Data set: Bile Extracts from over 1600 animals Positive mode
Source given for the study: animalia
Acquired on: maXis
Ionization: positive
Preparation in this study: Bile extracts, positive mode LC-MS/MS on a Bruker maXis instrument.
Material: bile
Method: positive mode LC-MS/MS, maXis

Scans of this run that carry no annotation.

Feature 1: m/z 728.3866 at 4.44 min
- very strong: 728.386 420.162 389.250
- strong: 331.208 246.040 362.123 447.289 478.207
- medium: 273.165 536.248 188.036 304.085 390.251 332.214 479.210 448.293 505.338 594.291 462.264 421.162 224.062 363.125 538.254 422.170 438.172
- weak: 429.280 255.164 487.328 305.088 595.291 274.165 554.256 371.235 226.059 480.212 563.352

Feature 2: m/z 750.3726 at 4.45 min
- very strong: 750.369
- weak: 730.381 748.367 560.265 729.365 462.262 463.258 500.217 479.193 337.256 729.404 554.250 560.229 145.103 572.242 746.355 390.257 331.212 747.329 327.061 395.248 538.273 97.105 323.188 481.276

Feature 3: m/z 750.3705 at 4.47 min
- very strong: 750.368
- weak: 748.352 730.401 729.390 731.382 537.248 462.276 327.076 747.311 431.284 355.251 122.029 246.047 572.244 211.147 422.172 273.169

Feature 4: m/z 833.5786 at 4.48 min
- very strong: 371.255 353.245
- strong: 389.266 372.260
- medium: 354.249 373.271 390.268 407.278 355.257 335.235 425.288 374.273 255.210
- weak: 271.170 245.154

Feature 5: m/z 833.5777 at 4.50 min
- very strong: 371.256 353.246
- strong: 389.267 372.259
- medium: 354.249 373.270 390.269 355.259 407.278 425.293 335.236 255.206
- weak: 374.278 271.175 245.152 359.257 253.196

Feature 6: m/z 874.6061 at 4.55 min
- very strong: 412.283 430.293
- strong: 466.313 413.286 337.252 448.303
- medium: 431.297 467.319 355.263 354.279 372.290 338.254 449.308 408.309 319.242 158.083
- weak: 390.298 414.291 432.300 373.278

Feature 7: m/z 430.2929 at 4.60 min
- very strong: 428.260 213.173 171.118 337.251 227.138
- strong: 254.203 161.131 185.136 145.099 159.117 199.135 213.149 158.084 427.237 428.213 239.179 131.080 412.271 149.105 157.101 187.147 225.159 143.082 211.150 197.126 253.132 199.084 175.107 210.130 413.274 160.121 237.162 356.265 249.165 251.173 319.233

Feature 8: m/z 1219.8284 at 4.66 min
- very strong: 389.267 353.246
- strong: 371.256 813.553 390.271
- medium: 407.278 354.250 814.556 372.261 335.235 408.287 373.270 795.546
- weak: 815.557 391.276 355.260 271.170 796.545

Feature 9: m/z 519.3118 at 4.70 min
- very strong: 447.291 519.312
- medium: 448.296 337.250
- weak: 148.006 449.300 208.063 338.254 227.144 126.025 486.263

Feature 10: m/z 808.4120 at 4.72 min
- very strong: 808.410
- weak: 371.255 353.247 389.263 787.439 788.430 335.230 421.168

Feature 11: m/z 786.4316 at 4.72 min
- very strong: 786.428 420.164
- strong: 447.290 389.247 478.206 331.208 246.040 362.124 536.249 505.333
- medium: 188.036 273.168 304.082 594.291 448.297 390.254 421.167 224.056 479.210 332.212 363.131 652.330 422.167 537.256 506.336 563.375
- weak: 595.295 313.199 429.280 496.223 255.156 226.055 371.244 225.066 247.045 480.204

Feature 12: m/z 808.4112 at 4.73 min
- very strong: 808.411
- weak: 787.439 788.425 353.245 371.254 389.266 806.385 331.208 420.166 335.234

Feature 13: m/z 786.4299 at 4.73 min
- very strong: 786.427 420.165
- strong: 389.250 447.291 478.202 246.039 331.208 362.124
- medium: 505.332 536.248 304.079 188.036 273.168 421.167 594.294 448.291 390.255 224.058 496.218 506.337 479.206 537.252 225.061 652.336 563.370 313.198
- weak: 371.239 438.179 595.292 422.168 332.211 255.156 226.051 480.211 429.280 447.215

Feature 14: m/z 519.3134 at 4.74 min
- very strong: 519.312 447.293
- medium: 448.294 337.252 148.005 208.065 486.263 400.329 462.264 126.024 227.144 463.266 338.255 464.277 213.164
- weak: 401.328 449.292 199.152 399.319 382.313 319.245 227.180 215.181 209.132 230.047 504.272 320.247 161.135 201.161 147.118 255.204 254.198 367.291

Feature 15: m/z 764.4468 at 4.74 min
- very strong: 224.059
- medium: 166.055 225.061 166.020 226.054 184.030
- weak: 282.099

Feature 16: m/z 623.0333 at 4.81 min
- very strong: 540.006 623.032
- strong: 477.987 558.014
- medium: 393.970 475.991 455.988 413.977 415.972 331.952 541.008 351.960 457.982 289.944
- weak: 269.939 478.984 287.948 395.967 329.958 373.962 353.955 352.944 559.021 333.949 291.936 290.928 247.933 311.945 416.952 349.964 411.976

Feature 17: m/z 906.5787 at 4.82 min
- very strong: 464.282
- strong: 465.284
- medium: 482.295 500.299 466.287 208.066 371.254 339.268 501.301
- weak: 353.248 483.287

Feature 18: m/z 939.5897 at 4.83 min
- very strong: 417.334 399.324
- strong: 371.255 497.293 418.338 479.278 381.310 353.247
- medium: 400.327 389.269 372.261 435.351 273.219 461.263 480.289 429.264 382.308 354.245 475.335 498.303 335.241 538.280 462.266 390.271 255.207 417.251 363.303 401.319 530.358 223.060 516.276 533.349
- weak: 499.290 337.243 498.269 436.343

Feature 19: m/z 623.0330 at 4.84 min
- very strong: 540.005 623.032
- strong: 477.990 558.016
- medium: 475.993 455.986 393.967 415.969 413.976 541.012 331.952 289.943 351.956 457.984 353.954 290.928 478.987 291.939 395.962 287.948
- weak: 559.018 292.922 125.995 373.970 352.944 247.934 269.939 333.950

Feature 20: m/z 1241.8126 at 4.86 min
- very strong: 431.275 373.273 429.259
- strong: 817.584 839.566 837.551 818.588
- medium: 374.276 391.283 389.267 371.255 355.261 430.263 799.573 424.305 353.248 426.319 632.412 432.278 447.269 632.915 838.553 409.291 800.576 449.285 797.560 372.260 781.553 819.592 855.533 390.269 840.565
- weak: 356.268 392.288 798.563 425.311

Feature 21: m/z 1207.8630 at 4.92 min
- very strong: 373.271
- strong: 355.261 374.275
- medium: 353.246 391.283 799.574 356.265 371.256 817.583 781.566
- weak: 800.578 354.249 375.278 392.285 818.589

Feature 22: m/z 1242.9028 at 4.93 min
- very strong: 431.275
- strong: 839.565 373.272 817.583 426.319
- medium: 818.586 840.569 374.276 355.261 632.414 432.278 632.915 391.282 427.322 449.285 799.572 429.260
- weak: 819.592 837.553 633.417 800.575 834.607 855.532 356.265 409.293

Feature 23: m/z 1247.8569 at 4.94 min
- very strong: 431.275
- strong: 839.566 840.570 432.279
- medium: 841.573 449.288 373.273 426.320
- weak: 433.282 818.589 817.582 632.416

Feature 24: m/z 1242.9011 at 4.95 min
- very strong: 431.275 839.566
- strong: 426.319 373.272 817.584
- medium: 818.586 427.323 355.262 374.275 840.567 432.278 391.285 632.415 449.287 819.590 632.915 834.609 799.570
- weak: 356.265 800.576 855.531

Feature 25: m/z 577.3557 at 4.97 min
- very strong: 577.354
- strong: 505.333
- medium: 506.338
- weak: 507.339

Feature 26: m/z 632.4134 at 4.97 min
- very strong: 355.261
- strong: 356.265 373.272
- medium: 465.249 483.262 428.262 447.243 374.277 431.275 428.769 466.255 419.268
- weak: 177.056 484.269 357.264 213.162 337.256 448.245 419.760 410.264

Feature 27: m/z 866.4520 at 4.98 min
- very strong: 866.454
- medium: 477.280 459.272
- weak: 245.079 478.289 355.260 460.261 846.493 401.260 373.242 862.445 459.199 457.274 477.207 389.251 431.265 478.230 366.262 384.227 365.243 365.214 383.269 419.271 845.486 461.253 427.257 457.222 460.307 845.435 437.295 454.242 420.275 384.253 333.230 454.341 408.313

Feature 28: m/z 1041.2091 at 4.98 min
- very strong: 632.414 373.273 632.912
- strong: 855.534 355.263 633.416 856.538
- medium: 374.276 817.586 428.261 633.920 633.344 391.286 428.763 623.916 356.263 857.549 836.552 818.572 837.523 873.540
- weak: 623.402 632.805 837.049 874.570 634.416 799.580 428.215 375.278 374.176 838.068 409.294

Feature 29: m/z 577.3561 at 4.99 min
- very strong: 577.355 505.333
- medium: 506.340
- weak: 507.338

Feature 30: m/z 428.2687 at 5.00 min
- very strong: 355.261
- strong: 356.265
- medium: 373.273 337.251 213.164 357.271
- weak: 374.274 261.182 245.157 411.221 199.149 413.269 247.164 227.180 255.212 161.135

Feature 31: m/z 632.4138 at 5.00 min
- very strong: 355.262
- strong: 373.272 356.265
- medium: 465.250 431.279 428.265 483.264 447.243 410.257 374.265 428.776 466.253 419.266 419.765
- weak: 337.252 357.272 484.257 432.281 428.746 401.246 449.282 410.758

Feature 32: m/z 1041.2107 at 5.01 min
- very strong: 632.413 373.271 632.913
- strong: 855.536 633.414 355.262 856.534
- medium: 374.276 428.259 356.265 817.585 837.053 836.541 633.906 634.415 873.545 633.865 391.269 632.812 855.409 409.286 857.554 633.947 357.277
- weak: 799.553 431.277 781.550 623.409 428.778 818.562 874.568 818.619 858.556 429.271 373.150 632.301

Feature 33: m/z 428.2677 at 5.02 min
- very strong: 355.262
- strong: 356.266
- medium: 373.272 374.275 213.165 337.252 357.271 245.151 255.214
- weak: 247.171 413.307 413.267 411.224 199.149 145.105 227.146

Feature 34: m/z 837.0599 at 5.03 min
- very strong: 431.275
- medium: 432.279 373.273 449.287 355.262
- weak: 426.321 429.260

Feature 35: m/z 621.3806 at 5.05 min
- very strong: 621.381
- medium: 540.006 477.991 558.018 563.375 475.994
- weak: 393.969 455.984 413.975 415.971 331.953 541.003 351.962 289.942 457.983 564.381 431.276 290.928 478.992 333.951 505.327 355.263 269.937 287.948 429.249 373.962 559.010 395.963 349.964 125.994 391.974 291.937 416.960 329.963 292.923 353.956

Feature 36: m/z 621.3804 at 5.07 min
- very strong: 621.381
- strong: 540.005
- medium: 477.990 558.019 475.995 393.971 455.988 563.381 413.974
- weak: 541.008 415.974 331.951 351.958 289.945 539.909 457.980 564.375 478.985 353.955 559.027 431.272 287.947 395.964 333.951 373.965 309.954 329.959 311.943 355.264 429.248 290.926 292.923 456.997 274.934 416.955 411.978

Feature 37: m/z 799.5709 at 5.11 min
- very strong: 355.262
- strong: 373.273 356.268
- medium: 374.275 337.251 387.250 369.240 388.250 353.240 357.272
- weak: 391.283 370.245

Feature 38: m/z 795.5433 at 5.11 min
- very strong: 355.262
- strong: 373.274 387.250 369.239
- medium: 388.258 370.241 356.264 353.249 337.253 715.424 371.256 311.191
- weak: 388.225 389.252 351.224 374.275 255.215 354.248

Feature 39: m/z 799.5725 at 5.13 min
- very strong: 355.260
- strong: 373.272 356.266
- medium: 374.278 337.255 353.247 357.264 357.287
- weak: 388.257 387.258

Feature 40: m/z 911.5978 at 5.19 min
- very strong: 355.260 373.273
- strong: 369.314 351.298 449.270 431.269 356.262
- medium: 467.272 374.264 501.320 370.321 500.332 450.270 357.262 352.296 501.257 813.649 388.313 387.326 503.324 468.273 500.280 432.281 355.117 337.244 502.314 503.283 504.329 489.326 355.154 499.337 464.291 459.308 878.490 245.151 487.297
